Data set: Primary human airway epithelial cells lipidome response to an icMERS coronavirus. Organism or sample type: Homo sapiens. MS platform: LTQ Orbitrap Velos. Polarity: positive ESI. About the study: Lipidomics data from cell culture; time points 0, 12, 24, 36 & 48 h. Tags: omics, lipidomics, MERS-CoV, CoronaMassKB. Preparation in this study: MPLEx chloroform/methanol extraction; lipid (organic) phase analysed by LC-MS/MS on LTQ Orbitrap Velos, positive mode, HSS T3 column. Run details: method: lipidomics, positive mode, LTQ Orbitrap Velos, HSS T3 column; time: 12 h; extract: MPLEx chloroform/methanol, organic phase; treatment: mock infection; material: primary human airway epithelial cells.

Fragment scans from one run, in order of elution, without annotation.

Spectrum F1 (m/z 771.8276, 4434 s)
421.4673 / 63
547.7380 / 47
561.7122 / 55
575.7678 / 49
603.8899 / 66
630.7739 / 135
645.8903 / 52
659.8958 / 66
687.9012 / 135
714.5903 / 61
715.7942 / 89
745.1484 / 50
753.9354 / 1000
754.9242 / 163

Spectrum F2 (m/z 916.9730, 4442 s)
824.0413 / 20
843.1188 / 34
864.0864 / 117
871.2731 / 20
882.0530 / 1000
898.5221 / 31
899.1748 / 110
900.0828 / 279

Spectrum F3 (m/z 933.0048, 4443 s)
577.6834 / 163
605.7212 / 138
631.7100 / 221
632.7966 / 139
633.7422 / 316
659.7991 / 87
661.8725 / 62
873.1210 / 62
880.0826 / 216
897.4928 / 138
898.2133 / 443
914.4961 / 83
915.1964 / 390
916.1002 / 1000

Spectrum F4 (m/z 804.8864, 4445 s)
272.3244 / 45
282.2817 / 80
296.3451 / 170
300.3264 / 1000
301.1351 / 43
663.5759 / 56
787.0039 / 848
787.9084 / 139

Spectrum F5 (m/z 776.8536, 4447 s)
356.4340 / 60
580.8004 / 24
591.5811 / 36
594.8334 / 33
622.8325 / 26
646.7966 / 36
716.7469 / 63
718.8375 / 34
733.7708 / 39
734.8118 / 25
746.9995 / 23
758.9158 / 302
759.9690 / 1000
760.7930 / 43

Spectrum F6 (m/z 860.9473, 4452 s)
300.3719 / 21
520.7454 / 23
534.6868 / 26
548.8363 / 40
549.8287 / 21
576.8041 / 27
594.8487 / 28
604.8906 / 56
605.7886 / 24
607.4966 / 28
608.5671 / 38
842.9906 / 534
844.0179 / 1000

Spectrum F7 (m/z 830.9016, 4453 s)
340.3806 / 111
463.4386 / 341
506.7008 / 103
534.6361 / 56
562.6562 / 275
574.6106 / 161
579.2029 / 240
732.9225 / 60
772.7832 / 110
773.8634 / 71
794.9078 / 73
795.9824 / 131
812.9178 / 883
813.9822 / 1000

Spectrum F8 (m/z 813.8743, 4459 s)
184.0173 / 102
337.3723 / 80
449.4880 / 99
533.6966 / 92
561.7855 / 80
645.7844 / 87
673.9301 / 90
687.9087 / 124
715.8510 / 99
729.9290 / 132
743.9357 / 90
757.9415 / 100
796.0049 / 1000
797.0059 / 128

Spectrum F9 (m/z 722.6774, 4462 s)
133.0855 / 1000
165.0900 / 186
184.0331 / 172
184.0731 / 396
219.2440 / 168
247.2043 / 432
291.2308 / 827
338.3738 / 277
470.2022 / 193
524.7664 / 171
587.9240 / 158
590.1918 / 169
632.7041 / 565
693.7180 / 267

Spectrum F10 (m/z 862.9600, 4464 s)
139.1410 / 40
140.9175 / 35
171.1120 / 61
200.9668 / 45
232.2842 / 41
477.0125 / 49
534.6024 / 39
590.6656 / 51
644.3256 / 44
760.8334 / 62
774.8425 / 55
777.6119 / 39
788.8527 / 102
862.9683 / 1000

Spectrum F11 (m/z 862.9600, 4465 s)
520.7841 / 28
534.6935 / 46
562.7169 / 32
590.7916 / 43
591.8457 / 32
765.9891 / 31
775.0170 / 28
789.1438 / 46
802.9268 / 50
803.6736 / 40
831.0216 / 28
844.4210 / 74
845.2803 / 340
846.0823 / 1000

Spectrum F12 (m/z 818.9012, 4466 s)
534.8500 / 53
562.8812 / 213
563.8729 / 50
591.0146 / 54
591.7739 / 43
663.6062 / 51
758.7924 / 46
773.1189 / 63
801.0610 / 793
802.1117 / 1000
810.0435 / 55

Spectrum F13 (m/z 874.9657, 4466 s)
296.3309 / 38
324.3623 / 34
352.3937 / 51
562.6286 / 297
563.6318 / 114
566.6232 / 28
590.6599 / 200
591.6629 / 83
618.6912 / 198
619.6944 / 86
646.7224 / 52
856.9573 / 159
857.9609 / 105
874.9658 / 1000

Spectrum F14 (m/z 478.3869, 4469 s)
337.3454 / 106
349.2397 / 109
402.1647 / 72
404.3482 / 73
418.4796 / 137
419.2982 / 156
420.3945 / 152
421.4311 / 110
437.4497 / 61
441.9603 / 71
443.3313 / 70
460.2681 / 1000
461.3480 / 499
469.9898 / 71

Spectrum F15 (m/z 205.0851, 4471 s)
104.0848 / 176
105.0510 / 277
109.1162 / 67
121.1351 / 212
132.8441 / 80
134.1242 / 66
135.0681 / 141
148.1249 / 146
149.1054 / 1000
163.1156 / 382
164.0339 / 88
177.1114 / 105
186.0918 / 56
187.2120 / 638

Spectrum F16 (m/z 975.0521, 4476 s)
675.8077 / 47
703.7800 / 28
719.0128 / 30
789.3433 / 47
857.0864 / 29
890.5500 / 27
914.9208 / 68
915.9496 / 39
922.2568 / 114
940.0748 / 549
956.2546 / 71
957.1699 / 335
958.1624 / 1000
959.0881 / 34

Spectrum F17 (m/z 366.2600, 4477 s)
132.1364 / 590
142.8980 / 443
146.1518 / 597
205.0748 / 488
205.1358 / 493
237.1975 / 505
268.2979 / 1000
270.7050 / 586
277.8589 / 396
278.1776 / 500
283.8103 / 485
348.2757 / 621

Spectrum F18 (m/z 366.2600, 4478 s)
132.1127 / 83
266.7535 / 76
276.2836 / 65
281.8869 / 69
292.2806 / 66
306.1368 / 237
307.1114 / 67
308.2090 / 91
309.2685 / 176
320.2825 / 106
330.3283 / 89
331.3136 / 118
348.2771 / 1000
349.3275 / 646

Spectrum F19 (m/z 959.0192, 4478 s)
95.0851 / 649
97.1005 / 581
106.9046 / 740
109.1013 / 1000
111.1164 / 835
121.0278 / 785
123.1161 / 769
167.0701 / 503
212.8360 / 580
511.1437 / 498
659.5966 / 935
836.4596 / 484
884.9926 / 793
940.0283 / 691

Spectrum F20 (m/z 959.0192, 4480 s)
659.7057 / 22
885.1282 / 28
898.9534 / 23
906.1113 / 120
923.1624 / 50
924.1472 / 1000
940.5422 / 51
941.2130 / 74
942.1033 / 360

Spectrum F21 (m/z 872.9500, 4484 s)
573.7912 / 55
575.5608 / 52
601.6508 / 53
636.8950 / 120
687.8472 / 104
775.0139 / 69
813.0731 / 103
814.9783 / 99
837.1952 / 69
838.0092 / 146
841.2787 / 77
855.1107 / 815
856.0582 / 1000
856.7734 / 96

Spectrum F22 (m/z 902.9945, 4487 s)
577.7121 / 46
594.7614 / 52
601.6885 / 44
603.6509 / 509
604.6604 / 26
605.7560 / 25
629.8225 / 51
647.7339 / 104
843.1439 / 42
867.1914 / 27
868.0106 / 25
884.1879 / 53
885.1145 / 267
886.0662 / 1000

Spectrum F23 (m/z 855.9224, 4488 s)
337.4105 / 79
561.7393 / 110
589.6984 / 83
603.7440 / 90
645.7916 / 87
659.8625 / 98
673.8865 / 89
687.8903 / 96
730.0181 / 116
743.9570 / 84
771.9152 / 81
799.8773 / 147
838.0387 / 1000
838.9913 / 157

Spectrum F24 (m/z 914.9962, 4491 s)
536.6055 / 73
592.9049 / 54
630.8470 / 78
817.1841 / 65
831.0543 / 106
855.0426 / 139
855.9680 / 62
857.1447 / 99
859.0782 / 48
879.2383 / 76
880.1892 / 288
883.0717 / 64
897.1062 / 614
898.1519 / 1000

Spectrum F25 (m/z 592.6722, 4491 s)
284.3304 / 16
340.3918 / 6
592.6733 / 1000

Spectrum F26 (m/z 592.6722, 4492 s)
574.5702 / 1000
575.5928 / 868

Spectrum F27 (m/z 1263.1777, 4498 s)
465.6638 / 78
545.7321 / 86
619.7104 / 63
653.7272 / 71
679.8329 / 64
749.9520 / 63
1008.7240 / 116
1054.1744 / 82
1203.2256 / 89
1231.2483 / 63
1232.7618 / 160
1233.4431 / 90
1245.1573 / 359
1246.3252 / 1000

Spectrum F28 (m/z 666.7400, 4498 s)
339.3810 / 13
352.3928 / 124
353.3963 / 183
354.3989 / 32
356.3869 / 13
357.3908 / 17
647.7242 / 124
648.7283 / 60
666.7385 / 1000

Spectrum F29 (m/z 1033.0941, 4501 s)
723.9728 / 88
948.1953 / 142
950.4238 / 103
973.4059 / 145
975.1151 / 185
980.2781 / 112
984.2714 / 174
991.0509 / 89
997.3306 / 124
998.1896 / 134
1000.0499 / 1000
1015.1985 / 504
1016.0673 / 632
1017.2074 / 115

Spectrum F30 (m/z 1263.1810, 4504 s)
267.1103 / 67
764.1290 / 79
798.7316 / 62
1029.3058 / 101
1167.3145 / 94
1202.5953 / 81
1205.4030 / 127
1206.3007 / 67
1207.4517 / 213
1228.2590 / 75
1233.5896 / 105
1246.6681 / 219
1247.4951 / 463
1248.4490 / 1000

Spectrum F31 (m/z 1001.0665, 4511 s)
538.7386 / 64
701.7506 / 33
703.9764 / 33
881.7543 / 31
919.9991 / 33
927.1992 / 42
941.1940 / 103
942.0609 / 38
948.2400 / 161
966.1954 / 1000
969.1901 / 48
983.1289 / 307
984.2677 / 327
985.0935 / 34

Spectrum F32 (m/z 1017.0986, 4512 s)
483.5865 / 82
601.8218 / 85
697.7657 / 91
717.8685 / 198
830.0652 / 131
915.9812 / 94
956.9835 / 195
961.0880 / 98
964.1418 / 134
972.6434 / 104
981.1371 / 130
982.3162 / 275
999.2524 / 647
1000.2509 / 1000

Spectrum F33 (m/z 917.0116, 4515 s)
646.6964 / 25
647.9045 / 26
829.8353 / 26
856.9287 / 56
858.3289 / 61
859.9773 / 28
875.0074 / 30
879.7992 / 27
881.9252 / 157
882.8677 / 26
884.9620 / 39
899.0710 / 368
900.0808 / 1000
900.9678 / 24

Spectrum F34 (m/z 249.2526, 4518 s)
118.1224 / 379
132.1379 / 1000
192.1379 / 36

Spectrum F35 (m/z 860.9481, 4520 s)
272.2927 / 42
282.3147 / 125
296.3300 / 334
300.3248 / 1000
324.3615 / 25
328.3567 / 69
338.3771 / 118
352.3920 / 185
356.3873 / 609
842.9391 / 134
860.9493 / 683

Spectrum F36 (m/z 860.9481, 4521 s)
300.3444 / 421
608.5400 / 43
800.9972 / 60
815.0708 / 39
826.1005 / 49
843.1462 / 807
844.1478 / 1000

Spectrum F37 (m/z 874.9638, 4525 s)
549.6583 / 54
562.8207 / 100
575.6986 / 244
577.7407 / 57
591.0148 / 62
601.7073 / 108
603.7789 / 206
619.0701 / 43
631.8915 / 53
814.7227 / 58
816.8600 / 52
840.0100 / 136
857.0427 / 755
858.0895 / 1000

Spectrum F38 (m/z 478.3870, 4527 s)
278.1514 / 89
337.3468 / 88
357.2552 / 104
359.2275 / 75
376.1754 / 107
393.3107 / 117
415.1735 / 101
418.2582 / 141
419.1008 / 228
420.2520 / 332
443.3965 / 169
460.4810 / 1000
461.4740 / 920
462.5190 / 195

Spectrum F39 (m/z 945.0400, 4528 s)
309.3223 / 27
783.6616 / 23
885.0256 / 36
886.1520 / 28
887.1711 / 55
910.0553 / 44
926.3015 / 46
927.0060 / 227
928.0912 / 1000
928.9246 / 41

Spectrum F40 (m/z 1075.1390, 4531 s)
605.7327 / 55
751.2196 / 54
786.8239 / 61
862.3199 / 54
968.3262 / 68
987.2981 / 57
998.0808 / 537
1010.1455 / 80
1016.1177 / 80
1028.0034 / 1000
1040.2520 / 73
1057.1713 / 326
1058.1281 / 273
1059.0829 / 72

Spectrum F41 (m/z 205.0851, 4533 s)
105.0784 / 194
132.9674 / 98
135.0414 / 92
144.9560 / 63
146.8559 / 100
149.0551 / 1000
163.0868 / 961
169.1158 / 33
173.0224 / 75
187.2033 / 179
188.2020 / 422

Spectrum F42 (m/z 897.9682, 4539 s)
519.7158 / 99
645.7845 / 78
687.9531 / 97
702.0101 / 81
715.8293 / 88
744.0239 / 94
772.1553 / 139
828.0526 / 88
840.2573 / 94
842.1348 / 83
854.0415 / 79
871.0845 / 154
880.0935 / 1000
881.1261 / 264

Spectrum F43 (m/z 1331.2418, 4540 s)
302.8747 / 57
353.4376 / 55
625.7228 / 55
681.8595 / 64
756.7629 / 65
918.9850 / 75
1000.9135 / 80
1091.4144 / 57
1159.4167 / 143
1165.3910 / 62
1259.7434 / 56
1272.4022 / 139
1314.5549 / 115
1315.5604 / 1000

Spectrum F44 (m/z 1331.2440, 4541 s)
395.4592 / 46
477.5665 / 43
489.6513 / 95
832.0923 / 44
843.9492 / 49
960.2186 / 46
1022.2554 / 62
1026.4146 / 44
1090.2861 / 52
1102.1725 / 50
1104.3218 / 94
1146.3235 / 50
1313.4591 / 70
1314.4065 / 1000

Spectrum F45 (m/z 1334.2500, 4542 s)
722.9098 / 81
894.6570 / 75
1081.7570 / 166
1190.8378 / 105
1234.5776 / 101
1246.2931 / 81
1274.3790 / 332
1275.5388 / 121
1276.7084 / 143
1304.4913 / 84
1315.6324 / 244
1316.7587 / 496
1317.4799 / 1000
1318.6478 / 102

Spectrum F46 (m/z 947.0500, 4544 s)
197.1418 / 26
590.7836 / 28
591.8615 / 21
815.8574 / 27
887.0226 / 24
903.1299 / 33
911.2390 / 36
912.0944 / 24
927.6512 / 24
929.0944 / 288
930.1416 / 1000

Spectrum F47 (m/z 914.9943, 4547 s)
109.1012 / 69
123.1169 / 38
131.8770 / 30
194.9861 / 32
214.2495 / 26
440.3763 / 28
526.8203 / 28
548.0384 / 32
604.4010 / 37
802.7690 / 33
896.9751 / 48
904.0519 / 29
915.0078 / 1000

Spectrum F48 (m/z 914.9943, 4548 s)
630.7680 / 99
753.9099 / 68
829.8544 / 125
830.9767 / 85
841.9495 / 115
854.9266 / 77
856.0012 / 138
857.0787 / 79
873.2008 / 75
879.3258 / 192
880.1697 / 215
896.5112 / 83
897.1288 / 923
898.1001 / 1000

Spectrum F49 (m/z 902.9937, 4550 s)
577.6292 / 52
590.8279 / 125
591.7751 / 81
603.6703 / 442
646.8619 / 75
647.9044 / 61
844.9744 / 41
885.2179 / 697
886.1178 / 1000

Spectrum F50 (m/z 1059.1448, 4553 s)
785.9418 / 114
805.5491 / 114
915.9495 / 102
970.8909 / 135
974.7144 / 201
999.2129 / 169
1001.3055 / 124
1002.9202 / 119
1006.3799 / 99
1023.5587 / 257
1024.3225 / 417
1041.2333 / 692
1042.3221 / 1000
1050.6865 / 395

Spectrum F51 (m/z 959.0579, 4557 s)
650.8961 / 30
659.8166 / 64
739.7415 / 29
743.8905 / 26
839.8855 / 40
883.7285 / 43
899.0654 / 95
900.6375 / 58
901.6881 / 45
923.1558 / 71
924.2582 / 150
940.1313 / 62
941.0844 / 278
942.1824 / 1000

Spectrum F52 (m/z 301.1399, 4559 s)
151.0982 / 86
171.1437 / 83
175.1717 / 164
185.8983 / 268
211.1117 / 111
218.2687 / 112
225.2133 / 132
227.2379 / 179
240.1998 / 457
241.2148 / 383
242.0654 / 116
255.2458 / 177
265.2847 / 110
283.2560 / 1000

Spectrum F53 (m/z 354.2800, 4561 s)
103.0482 / 1000
118.0983 / 469
175.0924 / 649
296.1972 / 21
337.2457 / 309

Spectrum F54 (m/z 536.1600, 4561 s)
149.0445 / 387
167.0550 / 151
221.0837 / 88
223.0630 / 88
239.0942 / 58
281.0504 / 513
299.0609 / 1000
341.0167 / 74
344.9756 / 139
359.0276 / 141
415.0354 / 539
417.8559 / 75
476.8686 / 180
503.1065 / 84

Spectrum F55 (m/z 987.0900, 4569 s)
209.1832 / 28
557.3952 / 23
687.8477 / 22
903.1478 / 26
925.0507 / 23
927.1356 / 45
928.1890 / 45
941.3027 / 24
951.1343 / 32
952.2341 / 38
969.0961 / 377
970.1078 / 1000
970.7817 / 56
978.0292 / 26

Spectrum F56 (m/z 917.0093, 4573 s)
617.7458 / 43
631.6414 / 37
754.0197 / 38
831.7594 / 105
840.8339 / 44
856.9606 / 73
858.3961 / 83
871.3334 / 35
880.7166 / 58
881.9631 / 138
883.0809 / 43
898.9944 / 561
900.1512 / 1000
900.9895 / 34

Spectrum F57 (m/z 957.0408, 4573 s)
95.0856 / 54
97.1010 / 66
109.1007 / 112
123.1160 / 101
137.1321 / 58
167.0650 / 44
184.0728 / 60
282.9756 / 45
545.9283 / 42
616.4611 / 45
701.8564 / 42
799.0087 / 42
910.7175 / 44
957.0475 / 1000

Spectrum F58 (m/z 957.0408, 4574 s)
655.6852 / 49
700.8148 / 41
847.9189 / 44
859.1422 / 39
894.1860 / 54
895.2179 / 38
898.9410 / 45
913.0925 / 46
920.9340 / 68
921.6329 / 57
922.2675 / 158
939.0249 / 513
940.0828 / 1000
940.9523 / 75

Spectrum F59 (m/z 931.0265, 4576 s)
106.9003 / 44
190.0073 / 43
201.7995 / 43
352.3919 / 78
477.7434 / 47
575.8085 / 46
601.8293 / 44
618.6888 / 438
619.6937 / 133
646.7214 / 154
804.7846 / 41
913.0169 / 177
914.0126 / 90
931.0270 / 1000

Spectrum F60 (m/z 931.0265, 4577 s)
603.6667 / 50
605.7367 / 53
618.8187 / 55
629.7142 / 142
631.6926 / 178
657.6835 / 81
659.9304 / 47
845.6547 / 54
870.6543 / 118
871.6981 / 62
895.0427 / 60
896.1271 / 105
913.2999 / 598
914.2413 / 1000

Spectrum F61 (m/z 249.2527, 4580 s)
118.1224 / 377
132.1380 / 1000
192.1379 / 29

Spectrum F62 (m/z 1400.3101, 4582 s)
381.4351 / 55
411.4963 / 43
613.6780 / 64
749.7665 / 37
1037.4266 / 49
1148.0815 / 106
1227.2582 / 44
1301.4188 / 54
1315.5175 / 38
1371.1267 / 49
1381.9178 / 46
1382.7296 / 116
1383.4758 / 1000
1391.5774 / 56

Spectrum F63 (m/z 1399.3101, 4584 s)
493.5472 / 44
693.7983 / 38
735.6482 / 41
849.9886 / 42
860.0159 / 39
871.9501 / 45
885.9991 / 44
960.0472 / 55
970.4187 / 38
1147.0562 / 104
1158.2761 / 49
1226.4288 / 40
1382.4053 / 1000
1383.3998 / 52

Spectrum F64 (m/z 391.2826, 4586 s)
71.0872 / 151
113.1205 / 328
149.0039 / 958
167.0244 / 219
261.2496 / 175
279.1353 / 1000
279.7856 / 44
373.3033 / 40

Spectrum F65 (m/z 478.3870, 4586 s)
102.1278 / 81
152.0361 / 41
163.8754 / 37
167.9934 / 154
188.9769 / 43
263.8983 / 59
281.9127 / 83
304.9023 / 194
322.9149 / 302
346.8124 / 46
360.8385 / 448
418.8539 / 60
419.8511 / 1000
451.4011 / 38

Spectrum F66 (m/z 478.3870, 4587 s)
394.0642 / 89
405.3506 / 84
417.7149 / 120
418.3990 / 244
420.3936 / 178
421.3957 / 111
435.4996 / 90
436.3334 / 122
437.1286 / 162
442.7028 / 99
446.4124 / 97
459.5351 / 119
460.4429 / 1000
461.4305 / 893

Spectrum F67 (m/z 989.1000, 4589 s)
704.9443 / 26
929.0671 / 41
941.4578 / 21
953.3271 / 27
954.0945 / 62
970.2233 / 28
970.9547 / 73
972.0974 / 1000
972.9423 / 27

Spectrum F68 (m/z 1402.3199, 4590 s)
528.8221 / 117
547.7054 / 113
841.0680 / 119
861.0350 / 118
1125.1575 / 209
1175.5801 / 150
1214.1642 / 204
1229.4226 / 150
1342.6351 / 167
1343.8304 / 129
1368.1110 / 123
1383.6790 / 448
1384.6282 / 770
1385.5654 / 1000

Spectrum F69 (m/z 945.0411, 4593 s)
345.4261 / 20
782.6442 / 24
850.0867 / 22
859.6849 / 33
873.5837 / 20
884.9429 / 38
885.9071 / 25
888.0858 / 28
897.2853 / 22
909.5475 / 25
910.1859 / 22
926.4788 / 62
927.2590 / 427
928.1426 / 1000

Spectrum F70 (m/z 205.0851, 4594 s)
104.0992 / 125
105.1217 / 116
108.1000 / 28
109.1142 / 36
120.9879 / 27
123.0798 / 68
137.0551 / 31
146.9896 / 133
148.9899 / 703
162.9872 / 1000
164.0186 / 151
177.9054 / 74
187.1989 / 227
188.0648 / 380

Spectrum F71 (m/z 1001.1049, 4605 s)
254.9875 / 116
761.8679 / 81
801.3502 / 85
903.4172 / 137
913.0040 / 96
916.8373 / 115
941.0371 / 75
941.8121 / 125
942.8899 / 122
962.3040 / 78
965.2596 / 172
983.1630 / 575
984.2509 / 1000
986.1099 / 92

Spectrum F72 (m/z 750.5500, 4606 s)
300.3088 / 659
301.2715 / 873
302.3302 / 247
339.4191 / 515
340.3750 / 106
577.7704 / 199
661.7427 / 241
662.8070 / 125
665.3967 / 141
692.4562 / 127
707.6484 / 573
731.9467 / 328
732.8151 / 1000
733.7646 / 142

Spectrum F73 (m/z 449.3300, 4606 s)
95.0848 / 786
123.1167 / 1000
129.8297 / 709
151.0595 / 606
283.0822 / 670

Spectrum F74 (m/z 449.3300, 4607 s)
141.1287 / 97
142.1427 / 136
289.2071 / 100
290.2680 / 254
291.2147 / 169
363.3940 / 83
389.2530 / 178
391.3471 / 126
392.3111 / 108
407.2798 / 111
431.4131 / 1000
432.3549 / 316
433.3049 / 140
440.4992 / 86

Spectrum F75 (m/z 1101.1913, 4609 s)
595.7034 / 87
643.7904 / 66
681.3417 / 64
849.8352 / 100
996.9141 / 65
1016.2202 / 229
1025.6118 / 104
1027.6206 / 68
1048.3098 / 78
1062.1102 / 72
1066.2001 / 202
1083.2709 / 443
1084.3827 / 1000
1085.6486 / 120

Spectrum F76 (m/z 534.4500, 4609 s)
107.9650 / 52
304.9038 / 60
311.3139 / 53
322.9167 / 96
347.9211 / 204
415.8562 / 159
416.8446 / 53
433.8667 / 71
474.8708 / 1000
475.8708 / 204
492.8797 / 373
493.8873 / 82

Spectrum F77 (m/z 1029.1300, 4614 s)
777.8230 / 82
816.7054 / 68
913.0643 / 107
944.7534 / 69
969.0570 / 111
970.0238 / 176
970.8860 / 81
985.3068 / 83
987.2900 / 97
993.5499 / 165
998.2882 / 109
999.0725 / 109
1011.1895 / 549
1012.1802 / 1000

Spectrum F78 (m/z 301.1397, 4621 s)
72.0431 / 72
123.0521 / 98
171.0517 / 93
179.0521 / 170
187.2361 / 83
213.2460 / 118
218.2761 / 160
240.1943 / 456
241.0988 / 599
243.0761 / 125
245.1949 / 144
282.3477 / 111
283.2462 / 1000
284.1448 / 421

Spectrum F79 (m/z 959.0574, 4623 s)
106.9035 / 90
183.8388 / 66
220.8577 / 59
335.1353 / 58
394.0952 / 63
456.6679 / 71
487.8856 / 73
510.6147 / 64
608.9565 / 70
609.0877 / 64
617.9619 / 64
646.7164 / 80
904.6356 / 78
959.0579 / 1000

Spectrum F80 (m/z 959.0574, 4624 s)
635.4798 / 60
659.6061 / 64
811.8663 / 65
814.8459 / 68
873.8754 / 96
899.2292 / 108
900.1770 / 114
901.7565 / 55
904.8657 / 103
915.1366 / 62
923.7922 / 91
925.0878 / 54
941.1705 / 681
942.0986 / 1000

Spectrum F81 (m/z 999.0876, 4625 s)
658.8156 / 127
665.6486 / 95
678.6465 / 101
714.8390 / 97
742.9209 / 139
898.3191 / 127
911.1848 / 172
939.2728 / 144
939.9305 / 107
963.2762 / 240
964.3152 / 189
980.5980 / 270
981.3188 / 1000
982.3389 / 300

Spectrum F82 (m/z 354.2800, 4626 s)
103.0668 / 1000
118.1240 / 358
175.1212 / 593
294.2522 / 23
337.2930 / 290

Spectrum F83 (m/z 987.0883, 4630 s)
211.0164 / 22
281.3427 / 23
687.9010 / 45
867.7915 / 25
902.2770 / 43
902.8853 / 41
926.3527 / 22
927.1775 / 61
928.8796 / 25
941.4767 / 27
954.0656 / 25
969.1720 / 359
970.2247 / 1000
970.8613 / 30

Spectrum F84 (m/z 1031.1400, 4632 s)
717.8151 / 123
775.6283 / 133
927.9639 / 172
940.6912 / 178
946.1134 / 185
946.8270 / 233
971.0143 / 249
972.3060 / 326
985.7896 / 133
989.2528 / 223
995.2618 / 121
1012.9442 / 334
1014.1567 / 1000
1021.7205 / 155

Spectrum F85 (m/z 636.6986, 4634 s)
324.3955 / 168
576.8148 / 52
618.8176 / 1000
619.7909 / 473

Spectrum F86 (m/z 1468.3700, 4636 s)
561.5284 / 146
585.7675 / 145
764.0286 / 141
875.6931 / 313
947.9869 / 219
1097.6530 / 154
1165.2831 / 258
1227.4764 / 220
1332.7675 / 156
1362.2460 / 150
1406.9661 / 201
1408.7510 / 157
1440.8555 / 184
1451.6952 / 1000

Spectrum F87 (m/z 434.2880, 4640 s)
156.1364 / 201
290.2543 / 256
321.0950 / 251
322.9357 / 509
335.2632 / 438
349.0995 / 407
350.0289 / 216
362.2602 / 226
375.2634 / 261
376.1850 / 429
392.4037 / 220
399.3925 / 283
416.3865 / 1000
417.3409 / 592

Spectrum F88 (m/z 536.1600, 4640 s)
149.0444 / 532
167.0549 / 205
221.0838 / 109
223.0629 / 96
239.0943 / 73
281.0503 / 578
299.0608 / 1000
320.9182 / 77
341.0167 / 65
344.9753 / 288
359.0273 / 155
415.0351 / 314
417.8557 / 256
476.8686 / 143

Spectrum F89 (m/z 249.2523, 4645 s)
118.1224 / 382
132.1379 / 1000
192.1378 / 33

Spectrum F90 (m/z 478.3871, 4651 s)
102.1280 / 35
106.9013 / 38
107.9662 / 30
162.0806 / 27
167.9933 / 42
174.1275 / 26
263.9008 / 84
304.9036 / 184
322.9137 / 379
359.8444 / 35
360.8383 / 360
418.8542 / 88
419.8512 / 1000
437.8640 / 47

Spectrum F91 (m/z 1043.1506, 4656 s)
423.3495 / 174
786.5248 / 150
790.8317 / 169
808.6055 / 166
899.3501 / 266
916.2078 / 194
925.3967 / 232
959.6722 / 308
983.1282 / 312
983.9292 / 234
985.0236 / 324
997.8014 / 372
1025.1765 / 871
1026.1837 / 1000
